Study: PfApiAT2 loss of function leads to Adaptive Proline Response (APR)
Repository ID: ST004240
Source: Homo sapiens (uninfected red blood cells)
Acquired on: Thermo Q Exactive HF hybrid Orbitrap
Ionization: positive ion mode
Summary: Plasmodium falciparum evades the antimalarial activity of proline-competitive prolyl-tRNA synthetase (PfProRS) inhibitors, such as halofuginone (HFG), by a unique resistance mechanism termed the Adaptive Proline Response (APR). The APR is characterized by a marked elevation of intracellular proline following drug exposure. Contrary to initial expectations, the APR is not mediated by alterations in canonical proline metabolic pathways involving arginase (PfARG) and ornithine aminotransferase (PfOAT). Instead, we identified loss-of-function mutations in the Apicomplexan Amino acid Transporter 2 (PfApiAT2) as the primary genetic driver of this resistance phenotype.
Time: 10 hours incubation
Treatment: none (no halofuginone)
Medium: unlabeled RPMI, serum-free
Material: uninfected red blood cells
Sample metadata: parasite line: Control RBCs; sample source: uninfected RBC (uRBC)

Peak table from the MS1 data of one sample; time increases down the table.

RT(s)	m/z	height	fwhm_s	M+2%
404	414.357	8.3e5	4	-
404	186.218	3.3e5	3	-
405	81.393	1.2e6	2	-
405	748.581	9.3e5	3	11
405	81.392	4.7e5	2	-
405	81.505	4.7e5	3	-
405	412.341	2.6e5	3	-
405	81.617	1.5e6	2	-
405	791.600	1.3e6	3	-
405	754.534	7.3e5	3	-
405	81.729	6.2e5	2	-
405	718.573	5.9e5	6	-
405	793.616	1.8e6	3	15
406	720.588	1.6e6	3	11
406	146.165	1.9e6	2	-
406	422.325	1.1e6	3	-
406	720.552	8.2e5	3	13
406	614.180	3.7e5	24	-
407	101.071	1.4e6	3	-
407	186.218	6.4e5	3	-
407	721.229	4.1e5	8	-
407	728.519	2.8e5	3	-
407	186.213	3.0e5	6	-
407	704.521	6.5e5	3	-
407	765.584	3.5e5	3	15
408	128.131	9.1e5	1	-
408	101.071	1.7e6	1	-
408	120.081	8.2e5	2	-
408	183.024	3.4e5	4	-
408	398.326	1.9e6	4	-
408	102.128	1.7e6	2	-
409	181.025	7.8e5	4	-
409	83.060	4.5e5	1	-
409	214.079	2.9e5	35	-
409	160.022	2.4e5	37	-
409	128.131	2.9e6	1	-
409	371.326	7.6e5	3	-
409	175.140	7.3e5	1	-
409	430.374	4.3e5	3	-
410	125.090	3.0e5	8	-
410	101.071	2.1e6	3	-
410	386.326	6.5e5	3	-
410	776.577	4.4e5	3	12
411	83.060	4.9e5	2	-
411	369.084	3.2e5	8	-
411	301.284	2.8e5	5	-
411	102.128	1.7e6	3	-
411	130.050	1.3e6	8	-
411	104.107	1.1e6	2	-
411	147.076	1.1e6	4	-
411	678.505	4.9e5	3	11
411	774.562	3.8e5	3	-
411	118.086	3.6e5	18	-
411	210.050	3.2e5	4	-
411	100.112	2.6e5	7	-
411	157.110	2.7e5	2	-
412	173.130	2.4e6	4	-
412	127.125	1.6e6	2	-
412	285.334	4.3e5	19	-
412	196.118	2.8e5	4	-
412	218.100	1.2e6	4	-
412	157.110	2.6e5	2	-
413	684.162	3.7e5	18	-
413	83.060	5.4e5	2	-
413	372.310	1.9e6	3	4
413	564.358	2.5e5	5	-
414	83.060	6.0e5	1	-
414	100.112	2.4e5	1	-
415	101.071	2.4e6	5	-
415	72.081	4.4e5	9	-
415	87.055	3.2e5	10	-
416	101.071	2.4e6	3	-
416	147.076	1.7e6	6	-
416	129.139	1.3e6	10	-
416	230.140	4.1e5	9	-
416	139.131	7.5e5	4	-
416	214.079	2.7e5	16	-
416	114.092	2.5e5	35	-
417	83.060	7.1e5	5	-
417	231.116	5.1e5	125	-
417	165.054	1.8e6	4	-
417	102.128	1.6e6	8	-
417	136.075	1.0e6	4	-
417	226.045	7.5e5	4	-
417	188.228	4.1e5	19	-
418	200.085	5.8e5	6	-
418	308.127	3.6e5	6	-
418	343.295	1.5e6	4	2
418	365.277	6.0e5	4	-
418	100.112	2.5e5	9	-
419	202.216	1.2e6	33	-
419	112.112	2.9e5	9	-
419	294.128	2.8e5	5	-
419	147.168	7.8e5	9	-
420	293.136	6.8e5	5	-
420	186.215	3.1e5	5	-
421	288.289	2.7e5	19	-
421	182.985	4.9e5	12	-
421	90.519	2.6e5	2	-
422	86.096	3.0e5	2	-
422	246.090	1.6e6	5	6
422	90.977	3.1e5	13	-
422	90.408	1.0e6	1	-
423	90.519	5.3e5	2	-
423	132.102	1.8e6	2	-
423	398.340	3.6e5	6	-
423	150.127	2.9e5	6	-
423	90.408	1.4e6	2	-
423	147.076	1.2e6	2	-
423	90.520	6.8e5	3	-
423	90.406	6.1e5	2	-
423	90.091	3.3e5	6	-
423	697.209	3.2e5	4	31
423	90.182	2.7e5	2	-
424	184.073	1.6e6	6	-
424	90.184	6.9e5	4	-
424	90.296	3.4e5	4	-
424	90.518	2.8e5	3	-
424	86.096	1.3e6	2	-
425	101.071	1.0e6	7	-
425	90.408	9.7e5	2	-
425	214.081	3.0e5	20	-
425	90.183	3.0e5	5	-
425	147.076	1.4e6	4	-
425	799.667	1.2e6	4	-
425	678.468	5.2e5	4	-
425	797.652	3.3e5	4	-
425	787.666	2.4e6	4	14
425	116.082	2.8e5	7	-
426	75.100	8.4e5	3	-
427	186.213	2.6e5	6	-
427	783.635	9.1e5	4	-
427	176.066	6.6e5	4	-
427	192.159	5.1e5	5	-
427	75.100	1.1e6	1	-
428	124.087	8.0e5	8	-
428	759.635	9.0e5	4	11
428	83.060	5.2e5	4	-
429	118.065	6.6e5	17	-
429	757.619	1.1e6	4	-
429	118.123	4.2e5	10	-
429	186.230	2.6e5	3	-
431	163.133	1.5e6	20	-
431	186.218	6.5e5	6	-
431	83.060	5.8e5	5	-
431	104.053	4.3e5	5	-
431	72.081	3.6e5	9	-
431	186.213	3.1e5	8	-
431	102.128	1.5e6	12	-
431	133.032	1.0e6	4	5
431	292.132	8.5e5	5	-
431	194.022	4.2e5	4	-
431	204.226	3.5e5	10	-
431	247.166	3.3e5	12	-
432	186.214	3.0e5	8	-
432	672.420	2.8e5	4	-
432	666.433	2.5e5	4	-
432	650.438	1.7e6	5	-
433	194.138	2.7e5	5	-
433	100.112	2.4e5	5	-
434	753.585	1.0e6	4	-
434	706.588	1.3e6	7	5
434	176.066	1.1e6	5	-
434	751.570	8.6e5	4	-
434	122.081	5.8e5	18	-
435	75.100	1.2e6	3	-
435	278.116	1.6e6	4	-
435	260.123	9.2e5	4	-
435	78.172	3.6e5	1	-
435	206.103	2.9e5	5	-
436	717.588	9.6e5	3	12
436	78.284	5.8e5	4	-
436	739.570	2.7e5	3	16
436	741.528	2.6e5	2	16
436	90.977	1.9e6	1	-
437	726.056	5.5e5	5	-
437	343.285	9.0e5	5	-
437	78.284	3.8e5	1	-
437	80.616	6.5e5	2	-
438	78.174	2.6e6	4	-
438	184.073	2.3e6	4	-
438	78.172	1.2e6	2	-
438	78.285	1.0e6	3	-
438	343.786	5.0e5	3	-
438	728.569	3.0e5	9	-
438	80.728	2.5e5	5	-
438	104.107	1.7e6	1	-
438	80.615	2.7e5	4	-
438	442.260	2.5e5	3	-
439	689.557	1.1e6	3	13
439	104.107	1.9e6	2	-
439	727.561	1.6e6	5	-
439	90.973	2.8e5	2	-
440	675.541	6.7e5	3	-
440	791.526	9.4e5	3	-
440	711.539	1.5e6	3	-
440	188.070	9.3e5	4	-
440	779.526	5.5e5	2	-
440	210.133	4.6e5	3	-
440	123.092	5.6e5	3	-
441	226.962	1.3e6	3	-
441	337.113	8.2e5	3	-
442	668.869	1.1e6	5	-
442	771.350	7.3e5	6	-
442	478.252	2.7e5	2	-
442	736.856	2.7e6	6	-
442	277.098	5.4e5	8	-
442	515.262	4.1e5	3	-
442	210.052	4.0e5	3	-
442	100.757	2.5e5	2	-
442	765.510	8.2e5	4	-
443	697.523	2.2e6	5	12
443	185.115	1.9e6	10	-
443	70.540	6.1e5	6	-
443	78.095	5.5e5	7	-
443	85.649	4.6e5	7	-
443	703.363	4.0e5	6	-
443	737.357	6.9e5	6	-
443	93.203	3.9e5	6	-
443	304.058	3.3e5	9	-
443	220.167	2.6e5	7	-
443	160.968	7.8e5	10	-
443	669.370	2.8e5	6	-
444	218.151	2.6e5	5	-
444	725.555	1.6e6	1	-
444	132.003	6.9e5	10	-
444	92.981	4.6e5	9	-
445	166.107	1.6e6	7	-
445	189.092	1.2e6	7	-
446	90.980	7.6e5	4	-
446	203.223	9.1e5	4	-
446	90.981	3.5e5	4	-
447	158.958	4.9e5	2	-
447	226.963	1.6e6	3	-
447	725.556	7.0e5	1	-
448	158.973	2.9e5	2	-
449	72.081	3.5e5	2	-
449	669.492	2.5e5	2	-
449	420.884	2.5e5	5	-
449	146.165	1.8e6	8	-
449	186.218	4.9e5	2	-
449	129.139	3.1e5	9	-
449	186.213	2.7e5	1	-
450	104.107	6.2e5	3	-
450	352.897	2.5e5	4	-
450	218.919	3.0e5	6	-
450	72.081	7.5e5	1	-
450	80.948	4.1e5	6	-
450	216.922	9.6e5	7	-
450	83.060	5.7e5	4	-
451	144.982	6.3e5	7	-
451	181.025	3.1e5	3	-
451	142.948	9.4e5	2	-
452	80.131	1.6e6	1	-
452	186.213	2.7e5	6	-
453	104.107	1.5e6	3	-
453	192.123	4.1e5	4	-
453	298.024	1.2e6	3	-
453	214.100	2.8e5	10	-
453	238.087	3.5e5	3	-
453	390.873	2.7e5	4	-
454	306.074	1.9e6	3	-
454	146.165	1.1e6	7	-
454	104.107	1.1e6	2	-
454	322.886	8.6e5	4	-
454	125.130	2.6e5	4	-
454	300.904	7.0e5	5	-
454	232.129	3.3e5	4	-
455	254.899	1.2e6	5	-
455	371.035	1.1e6	5	-
455	157.097	7.4e5	4	-
455	184.108	4.2e5	3	-
455	186.213	3.3e5	4	-
455	232.917	2.5e6	5	-
455	349.054	1.1e6	5	-
455	616.175	6.2e5	10	-
455	393.017	5.0e5	5	-
455	374.857	5.0e5	4	-
455	285.334	4.0e5	13	-
455	172.094	3.2e5	4	-
455	147.076	2.8e5	7	-
455	442.845	2.5e5	3	-
455	283.018	3.6e5	8	-
455	276.141	3.5e5	4	-
456	306.870	5.3e5	4	-
456	124.938	1.1e6	5	-
456	137.046	9.8e5	5	-
456	284.888	1.5e6	4	-
456	131.162	4.0e5	11	-
456	352.875	3.7e5	4	-
456	404.847	4.8e5	3	-
456	244.896	4.0e5	4	-
456	183.975	3.5e5	5	-
456	132.102	3.4e5	12	-
457	163.133	1.4e6	9	-
457	75.100	1.3e6	2	-
457	382.865	1.2e6	3	-
457	132.077	2.7e5	3	-
457	124.087	8.0e5	11	-
457	146.980	4.4e5	6	-
457	502.824	3.6e5	3	-
457	210.133	3.2e5	2	-
457	288.289	2.8e5	5	-
457	202.216	1.5e6	10	-
457	144.982	8.5e5	5	-
457	83.060	8.0e5	6	-
457	247.166	5.7e5	10	-
457	230.140	4.3e5	10	-
457	546.353	3.7e5	3	-
457	143.154	2.8e5	8	-
457	114.092	2.7e5	12	-
457	182.985	2.5e5	7	-
457	617.179	2.4e5	10	-
458	118.123	8.5e5	10	-
458	164.128	3.5e5	7	-
458	98.984	2.6e5	5	-
458	110.097	2.5e5	4	-
458	552.402	2.8e5	3	-
458	284.331	1.7e6	16	-
458	163.133	1.4e6	5	-
458	278.880	1.4e6	2	-
458	118.086	1.3e6	4	-
458	174.896	1.2e6	1	-
458	300.862	6.9e5	2	-
458	525.374	5.5e5	4	-
458	398.839	5.1e5	2	-
459	248.891	8.9e5	2	-
459	106.086	5.8e5	3	-
459	160.920	3.2e5	2	-
459	414.813	3.1e5	2	-
459	316.878	2.7e5	2	-
459	242.925	1.0e6	3	-
459	248.089	8.0e5	2	-
459	590.358	3.6e5	1	-
459	182.902	3.4e5	2	-
459	632.332	2.9e5	2	-
459	294.854	8.4e5	2	-
459	316.836	6.0e5	2	-
459	646.287	5.3e5	2	-
459	332.852	3.5e5	2	-
459	292.115	3.4e5	2	-
459	338.818	3.2e5	2	-
459	630.313	2.9e5	1	-
459	564.325	2.6e5	2	-
460	264.865	1.0e6	2	-
460	106.951	5.4e5	3	-
460	285.095	2.8e5	2	-
460	387.009	2.6e5	3	-
460	354.792	2.6e5	2	-
460	198.876	1.0e6	2	-
460	332.810	5.3e5	2	-
460	560.310	3.9e5	2	-
460	432.787	3.5e5	2	-
460	258.899	2.4e6	2	13
460	104.107	1.1e6	1	-
460	348.826	5.7e5	2	-
460	310.828	5.0e5	2	-
460	386.782	2.7e5	2	-
460	370.766	2.5e5	2	-
460	280.839	1.5e6	2	-
460	176.894	1.4e6	5	-
460	342.860	4.4e5	3	-
460	366.798	3.2e5	3	-
460	454.727	2.6e5	2	-
461	364.800	1.1e6	3	-
461	448.761	7.0e5	3	-
461	426.821	5.4e5	3	-
461	348.784	3.9e5	3	-
461	282.837	3.2e5	2	-
461	402.756	2.7e5	3	-
461	450.759	2.4e5	3	-
461	510.783	5.3e5	4	38
461	616.683	3.0e5	6	-
461	532.723	3.8e5	3	-
461	114.893	3.2e5	7	-
461	123.928	9.8e5	2	-
462	296.812	2.8e6	6	-
462	358.834	1.7e6	7	30
462	548.697	7.8e5	6	-
462	298.811	7.0e5	6	-
462	418.730	6.0e5	5	-
462	192.910	5.2e5	9	-
462	380.774	2.5e6	5	34
462	442.795	2.2e6	6	36
462	526.757	2.0e6	6	44
462	112.896	1.2e6	7	-
462	464.735	9.7e5	5	-
462	632.658	6.4e5	5	-
462	694.678	5.1e5	6	-
462	696.677	3.6e5	5	-
462	420.728	2.7e5	5	-
462	376.806	1.1e6	4	16
462	710.652	1.0e6	4	61
462	126.921	8.5e5	6	-
462	612.715	4.8e5	5	-
462	550.695	4.7e5	4	-
462	466.733	4.2e5	5	-
462	714.649	2.7e5	3	-
462	282.816	2.5e5	6	-
462	626.691	1.7e6	4	56
